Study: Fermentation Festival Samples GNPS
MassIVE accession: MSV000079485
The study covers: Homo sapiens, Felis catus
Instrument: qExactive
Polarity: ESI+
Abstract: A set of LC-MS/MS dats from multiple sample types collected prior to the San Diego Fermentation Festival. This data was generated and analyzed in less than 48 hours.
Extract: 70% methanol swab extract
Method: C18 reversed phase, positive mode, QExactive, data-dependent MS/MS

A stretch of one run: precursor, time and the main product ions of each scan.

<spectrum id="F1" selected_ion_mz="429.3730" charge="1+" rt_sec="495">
<masses>429.3724 411.3604 393.3505 233.1543 205.1217 191.1068 177.0900 165.0908 163.1113 149.0958</masses>
<heights>21 7 6 6 14 14 7 100 16 8</heights>
</spectrum>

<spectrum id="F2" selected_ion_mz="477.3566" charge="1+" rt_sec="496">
<masses>311.2933 309.1050 297.2783 239.2368 163.0752 149.0598 123.1168 109.1015 105.0338</masses>
<heights>6 3 73 3 100 6 4 4 53</heights>
</spectrum>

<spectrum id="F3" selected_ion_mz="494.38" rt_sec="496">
<masses>365.1668 311.2937 309.1043 297.2784 163.0752 149.0595 109.1015 105.0338</masses>
<heights>5 17 4 100 97 15 3 33</heights>
</spectrum>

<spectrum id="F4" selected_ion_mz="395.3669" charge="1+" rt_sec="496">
<masses>395.3679 173.1324 159.1167 147.1167 145.1011 133.1011 131.0855 109.1014 107.0858 105.0702</masses>
<heights>100 30 92 54 92 59 23 27 26 25</heights>
</spectrum>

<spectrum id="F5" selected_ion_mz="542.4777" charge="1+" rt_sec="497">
<masses>279.2316 261.2204 251.2366 227.1997 183.1378 153.1268 141.1273 135.1170 121.1012 109.1013</masses>
<heights>64 14 32 8 100 16 12 9 10 10</heights>
</spectrum>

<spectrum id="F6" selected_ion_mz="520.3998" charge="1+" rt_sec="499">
<masses>415.2712 323.2939 227.2008 163.0752 115.0756 109.1014 105.0339</masses>
<heights>2 84 9 100 6 3 30</heights>
</spectrum>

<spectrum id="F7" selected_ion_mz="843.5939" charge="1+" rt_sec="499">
<masses>843.5929 825.5800 713.4594 655.4896 561.3412 547.3627 545.3438 531.3647 335.2196 319.2249</masses>
<heights>100 4 16 26 5 13 10 4 10 12</heights>
</spectrum>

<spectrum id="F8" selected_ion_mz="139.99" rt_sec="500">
<masses>139.9877 123.0918 122.0714 116.9721</masses>
<heights>3 3 14 100</heights>
</spectrum>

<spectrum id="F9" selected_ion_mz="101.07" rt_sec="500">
<masses>101.1077 101.0792 101.0713 101.0350</masses>
<heights>23 22 100 26</heights>
</spectrum>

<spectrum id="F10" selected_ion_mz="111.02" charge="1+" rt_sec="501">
<masses>106.0150 102.9566</masses>
<heights>48 100</heights>
</spectrum>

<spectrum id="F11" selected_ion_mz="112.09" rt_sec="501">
<masses>112.0872 107.0125 104.9522 100.9573</masses>
<heights>100 1 1 2</heights>
</spectrum>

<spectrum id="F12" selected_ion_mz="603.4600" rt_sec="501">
<masses>603.4584 557.4993 375.2523 347.2192 319.2246 319.1873 318.1735 317.1721 291.1925 115.0752</masses>
<heights>100 4 6 4 25 66 8 5 14 3</heights>
</spectrum>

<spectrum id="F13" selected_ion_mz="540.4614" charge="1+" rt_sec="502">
<masses>211.1326 193.1221 175.1115 165.1272 157.1011 147.1166 133.1011 129.0546 113.0599 101.0600</masses>
<heights>46 100 97 20 22 26 65 26 50 55</heights>
</spectrum>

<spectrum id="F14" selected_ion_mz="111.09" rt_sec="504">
<masses>111.0919 106.0151 102.9571</masses>
<heights>100 1 1</heights>
</spectrum>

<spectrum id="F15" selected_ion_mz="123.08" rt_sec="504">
<masses>123.1173 123.0918 123.0794</masses>
<heights>4 82 100</heights>
</spectrum>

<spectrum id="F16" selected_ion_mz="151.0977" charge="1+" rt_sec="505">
<masses>151.0977 134.0714 124.0872 123.0801 111.0793 110.0715 109.1015 109.0761 109.0647 107.0859</masses>
<heights>100 10 11 3 56 46 5 10 5 11</heights>
</spectrum>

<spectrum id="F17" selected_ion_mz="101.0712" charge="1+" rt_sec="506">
<masses>101.1077 101.0792 101.0713 101.0348</masses>
<heights>30 15 100 36</heights>
</spectrum>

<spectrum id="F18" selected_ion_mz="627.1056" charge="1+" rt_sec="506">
<masses>411.3605 373.2345 345.2032 324.2617 323.2578 319.2235 317.2083 317.1716 313.2758 291.1929</masses>
<heights>21 60 30 26 18 5 100 54 7 7</heights>
</spectrum>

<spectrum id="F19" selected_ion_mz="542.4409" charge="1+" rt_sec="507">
<masses>437.3619 409.3300 359.2937 297.2060 271.1899 265.2516 243.1587 135.1168 121.1013 109.1014</masses>
<heights>45 38 12 8 11 10 100 18 11 13</heights>
</spectrum>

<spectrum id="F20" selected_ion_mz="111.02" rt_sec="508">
<masses>102.9563</masses>
<heights>100</heights>
</spectrum>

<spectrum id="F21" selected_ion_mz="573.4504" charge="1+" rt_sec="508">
<masses>573.4468 317.2079 289.1778 275.1620 263.2371 261.1456 195.0990 109.1012</masses>
<heights>81 65 10 9 2 100 6 6</heights>
</spectrum>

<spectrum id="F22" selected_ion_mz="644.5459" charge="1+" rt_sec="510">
<masses>575.5028 337.2728 313.2730 263.2368 245.2265 239.2371 123.1170 121.1012 119.0858 109.1013</masses>
<heights>31 41 100 10 7 7 7 7 7 27</heights>
</spectrum>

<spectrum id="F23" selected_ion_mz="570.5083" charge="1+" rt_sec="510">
<masses>279.2314 261.2209 209.1531 169.1221 153.1270 137.1324 135.1167 127.1118 123.1169 109.1014</masses>
<heights>100 11 6 95 11 7 12 24 27 34</heights>
</spectrum>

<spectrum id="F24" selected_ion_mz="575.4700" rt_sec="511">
<masses>575.4648 319.2238 255.2313 227.2000 123.1169 109.1013</masses>
<heights>100 61 11 2 2 4</heights>
</spectrum>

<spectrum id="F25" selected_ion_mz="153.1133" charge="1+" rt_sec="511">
<masses>153.1133 136.0868 135.1164 126.1021 117.9596 112.0871 111.0918 111.0799 110.0715 109.1013</masses>
<heights>100 28 4 2 2 89 25 12 32 4</heights>
</spectrum>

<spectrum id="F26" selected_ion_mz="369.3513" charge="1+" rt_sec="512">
<masses>369.3511 215.1788 175.1479 161.1322 149.1323 147.1167 135.1167 133.1012 123.1168 109.1014</masses>
<heights>100 26 40 86 28 97 60 24 26 58</heights>
</spectrum>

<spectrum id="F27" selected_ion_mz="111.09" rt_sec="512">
<masses>111.0919 111.0675 111.0556 111.0442 110.0715</masses>
<heights>100 3 2 1 4</heights>
</spectrum>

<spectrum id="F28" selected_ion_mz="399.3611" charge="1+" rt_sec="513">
<masses>399.3613 381.3509 303.3036 177.1271 163.1475 149.1322 135.1169 121.1017 109.1012 109.0650</masses>
<heights>100 37 30 38 30 17 18 17 24 73</heights>
</spectrum>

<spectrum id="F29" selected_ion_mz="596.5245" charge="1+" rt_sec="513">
<masses>279.2313 261.2212 251.2365 183.1377 169.1581 153.1272 141.1271 135.1165 121.1012 109.1014</masses>
<heights>66 20 32 100 11 19 16 12 13 12</heights>
</spectrum>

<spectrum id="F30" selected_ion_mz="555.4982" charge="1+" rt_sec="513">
<masses>263.2363 245.2262 161.1323 155.1429 149.1323 147.1166 133.1011 123.1169 111.1171 109.1014</masses>
<heights>59 100 56 72 41 56 62 49 68 85</heights>
</spectrum>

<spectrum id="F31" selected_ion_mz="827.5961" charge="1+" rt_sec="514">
<masses>827.5981 809.5825 655.4896 545.3444 531.3601 529.3502 515.3701 335.2185 319.2252 109.1017</masses>
<heights>100 7 37 19 6 4 8 18 2 4</heights>
</spectrum>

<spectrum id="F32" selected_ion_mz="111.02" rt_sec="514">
<masses>111.0919 111.0677 111.0554 111.0444 110.0714</masses>
<heights>100 2 1 1 4</heights>
</spectrum>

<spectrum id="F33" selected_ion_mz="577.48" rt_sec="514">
<masses>577.4799 321.2393 228.2036 227.2002</masses>
<heights>80 24 73 100</heights>
</spectrum>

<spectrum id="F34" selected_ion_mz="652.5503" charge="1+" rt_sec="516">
<masses>617.5114 339.2886 279.2312 251.2364 183.1377 169.1584 153.1273 135.1167 121.1013 109.1014</masses>
<heights>26 100 37 42 67 30 30 23 22 26</heights>
</spectrum>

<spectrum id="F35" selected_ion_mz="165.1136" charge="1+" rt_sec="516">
<masses>165.1134 148.0868 138.1024 125.0951 124.0870 123.0918 123.0664 122.0715 111.0918 107.0608</masses>
<heights>100 32 9 11 66 14 11 17 9 8</heights>
</spectrum>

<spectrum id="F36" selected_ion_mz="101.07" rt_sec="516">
<masses>101.1077 101.0792 101.0713 101.0348</masses>
<heights>50 15 100 52</heights>
</spectrum>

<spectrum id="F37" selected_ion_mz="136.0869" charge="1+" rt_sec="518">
<masses>136.0867 119.0604 109.0762 108.0894 107.0610</masses>
<heights>100 6 27 1 2</heights>
</spectrum>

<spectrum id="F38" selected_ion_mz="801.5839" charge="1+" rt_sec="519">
<masses>801.5827 713.4937 613.4809 545.3435 541.3898 505.3488 489.3534 335.2184 319.2239 195.0991</masses>
<heights>100 74 16 28 13 10 16 10 15 9</heights>
</spectrum>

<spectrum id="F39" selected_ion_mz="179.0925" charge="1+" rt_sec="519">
<masses>179.0925 162.1030 161.0819 138.1024 137.0820 136.0864 120.0555</masses>
<heights>23 5 3 7 100 4 4</heights>
</spectrum>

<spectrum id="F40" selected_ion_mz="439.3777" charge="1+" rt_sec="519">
<masses>439.3799 410.3090 303.2248 209.7683 155.1425 137.1324 127.1118 123.1170 111.1171 109.1014</masses>
<heights>51 6 7 6 25 14 47 27 21 100</heights>
</spectrum>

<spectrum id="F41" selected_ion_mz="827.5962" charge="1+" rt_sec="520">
<masses>827.5989 739.5104 655.4893 639.4977 567.3985 545.3420 531.3681 515.3709 335.2188 319.2234</masses>
<heights>100 90 15 12 14 25 11 25 15 15</heights>
</spectrum>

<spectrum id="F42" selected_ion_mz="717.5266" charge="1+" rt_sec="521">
<masses>717.5274 629.4374 587.3879 541.3862 477.3189 405.2989 383.3130 335.2183 247.1303 209.0781</masses>
<heights>34 100 16 14 13 15 11 19 13 16</heights>
</spectrum>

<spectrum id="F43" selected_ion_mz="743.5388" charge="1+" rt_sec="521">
<masses>743.5396 655.4515 613.4058 567.3970 409.3298 373.1987 335.2180 283.2624 247.1301 209.0778</masses>
<heights>80 100 16 14 16 7 17 22 15 11</heights>
</spectrum>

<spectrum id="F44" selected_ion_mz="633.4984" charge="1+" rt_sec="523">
<masses>633.5051 586.2932 349.2338 321.2392 313.2745 293.2071 284.2658 283.2627 133.0859</masses>
<heights>100 2 2 14 2 5 6 76 15</heights>
</spectrum>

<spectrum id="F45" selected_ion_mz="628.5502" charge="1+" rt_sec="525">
<masses>575.5027 451.3744 337.2726 313.2731 263.2362 245.2262 239.2364 123.1169 121.1015 109.1014</masses>
<heights>20 8 20 100 10 9 9 16 13 30</heights>
</spectrum>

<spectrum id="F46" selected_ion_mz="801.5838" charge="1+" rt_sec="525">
<masses>801.5847 641.5090 613.4796 545.3447 519.3654 505.3482 319.2237 227.1274 211.0935 109.1013</masses>
<heights>100 2 27 17 2 14 31 5 2 2</heights>
</spectrum>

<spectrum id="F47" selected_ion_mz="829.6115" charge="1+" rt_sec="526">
<masses>829.6148 811.5984 727.5143 713.4945 699.4729 657.4994 587.3881 545.3448 515.3690 195.0990</masses>
<heights>100 19 13 92 14 15 23 15 43 17</heights>
</spectrum>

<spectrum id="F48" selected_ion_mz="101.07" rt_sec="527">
<masses>101.1076 101.0792 101.0713 101.0348</masses>
<heights>51 13 100 72</heights>
</spectrum>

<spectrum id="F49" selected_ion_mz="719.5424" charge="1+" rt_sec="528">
<masses>719.5411 631.4510 617.4367 603.4202 589.4068 477.3171 405.2969 383.3145 321.2026 181.0470</masses>
<heights>42 53 38 53 100 73 68 45 30 25</heights>
</spectrum>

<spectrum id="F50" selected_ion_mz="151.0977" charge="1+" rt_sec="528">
<masses>151.0976 134.0712 124.0871 123.0802 111.0793 110.0715 109.0763 109.0649 107.0859 105.0703</masses>
<heights>100 10 13 2 70 51 10 2 5 2</heights>
</spectrum>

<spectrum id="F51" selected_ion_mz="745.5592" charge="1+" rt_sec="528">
<masses>745.5590 671.4885 657.4692 643.4517 629.4350 615.4217 503.3332 431.3116 335.2198 209.0782</masses>
<heights>100 17 35 30 38 16 9 21 29 16</heights>
</spectrum>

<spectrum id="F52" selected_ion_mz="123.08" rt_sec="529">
<masses>123.0796 103.1357</masses>
<heights>100 4</heights>
</spectrum>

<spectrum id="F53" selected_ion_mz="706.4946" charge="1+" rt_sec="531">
<masses>607.3891 551.3275 510.5611 495.2649 439.2025 383.1407 283.2625 269.2471 255.2319</masses>
<heights>12 49 2 100 19 3 13 4 3</heights>
</spectrum>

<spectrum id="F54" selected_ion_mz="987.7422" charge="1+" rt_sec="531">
<masses>987.7322 857.6074 839.5982 741.4879 727.4739 703.4736 673.5001 543.3643 284.2669 283.2615</masses>
<heights>42 68 29 21 100 13 22 39 17 14</heights>
</spectrum>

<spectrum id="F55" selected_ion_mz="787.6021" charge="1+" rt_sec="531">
<masses>787.6030 615.4941 589.4042 575.5024 531.3649 489.3548 467.3745 321.2391 195.0991 109.1014</masses>
<heights>100 29 1 3 30 25 3 7 7 5</heights>
</spectrum>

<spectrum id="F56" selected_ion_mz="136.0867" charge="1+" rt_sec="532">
<masses>136.0868 121.1010 121.0639 119.0604 109.0762 107.0856 107.0608 105.0710</masses>
<heights>100 2 1 6 30 1 2 1</heights>
</spectrum>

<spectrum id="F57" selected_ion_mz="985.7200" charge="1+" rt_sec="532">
<masses>985.7228 897.6408 855.5950 837.5845 739.4669 725.4579 541.3477 319.2229 284.2660 283.2626</masses>
<heights>17 5 19 10 5 32 12 9 52 100</heights>
</spectrum>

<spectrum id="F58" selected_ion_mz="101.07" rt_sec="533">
<masses>101.1076 101.0792 101.0713 101.0349</masses>
<heights>58 14 100 71</heights>
</spectrum>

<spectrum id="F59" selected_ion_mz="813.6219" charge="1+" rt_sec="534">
<masses>813.6208 641.5099 601.5195 535.2712 531.3643 515.3702 493.3900 321.2397 195.0990 109.1016</masses>
<heights>100 29 2 2 29 20 3 6 5 4</heights>
</spectrum>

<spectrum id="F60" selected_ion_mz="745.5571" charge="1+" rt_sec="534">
<masses>745.5628 657.4674 617.4362 615.4183 527.3737 433.3277 409.3298 335.2178 281.0984 207.0985</masses>
<heights>64 100 22 76 15 20 15 28 16 17</heights>
</spectrum>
